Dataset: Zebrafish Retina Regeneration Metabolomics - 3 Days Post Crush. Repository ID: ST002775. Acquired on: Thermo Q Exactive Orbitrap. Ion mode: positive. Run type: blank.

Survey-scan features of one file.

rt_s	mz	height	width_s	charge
747	158.949	6.7e4	130	-
752	114.092	7.8e6	19	-
753	108.081	3.1e6	18	-
753	199.975	1.3e5	128	-
756	108.081	3.7e6	3	-
760	217.107	5.6e6	13	-
762	137.107	1.2e5	7	-
764	114.092	7.8e6	5	-
764	108.081	6.3e6	7	-
765	135.102	3.2e6	4	-
767	217.107	5.6e6	5	-
768	108.081	9.2e6	9	-
769	114.092	7.9e6	4	-
771	114.092	7.9e6	7	-
773	137.107	1.1e5	15	-
782	114.092	7.9e6	8	-
783	163.133	1.6e6	39	-
784	217.107	5.8e6	17	-
789	114.092	7.9e6	14	-
793	163.133	1.6e6	4	-
793	137.107	1.1e5	15	-
796	114.092	7.9e6	10	-
800	122.097	3.4e6	65	-
800	137.107	1.1e5	7	-
803	217.107	5.8e6	16	-
803	163.133	1.6e6	22	-
806	114.092	7.9e6	13	-
809	108.083	9.3e4	22	-
812	137.107	1.1e5	12	-
814	122.097	4.9e6	4	-
818	122.097	6.2e6	6	-
819	217.107	5.5e6	5	-
822	149.117	4.3e5	12	-
823	137.107	1.2e5	17	-
825	122.097	1.2e7	13	-
825	217.107	5.9e6	6	-
825	163.133	1.5e6	10	-
827	114.092	7.9e6	6	-
830	163.133	1.6e6	10	-
836	108.081	1.3e7	4	-
837	151.096	1.7e6	155	-
838	122.094	1.1e5	23	-
840	114.092	8.0e6	5	-
840	163.133	1.6e6	4	-
840	108.083	1.0e5	22	-
843	122.097	1.5e7	9	-
848	137.107	1.2e5	16	-
851	217.107	5.6e6	6	-
855	137.107	1.0e5	7	-
857	217.107	5.7e6	6	-
857	163.133	1.5e6	8	-
858	122.097	1.6e7	28	-
861	114.092	8.1e6	5	-
862	122.097	1.6e7	5	-
862	137.107	9.9e4	10	-
866	149.117	4.2e5	9	-
870	217.107	5.6e6	8	-
870	137.107	1.2e5	7	-
872	149.117	4.4e5	6	-
875	114.092	7.8e6	10	-
878	217.107	5.7e6	4	-
879	122.097	1.7e7	13	-
879	163.133	1.6e6	8	-
879	137.107	1.2e5	5	-
881	217.107	5.7e6	16	-
884	122.097	1.6e7	4	-
884	137.107	1.0e5	9	-
888	108.081	1.3e7	5	-
888	163.133	1.6e6	6	-
892	149.117	4.5e5	18	-
893	163.133	1.5e6	4	-
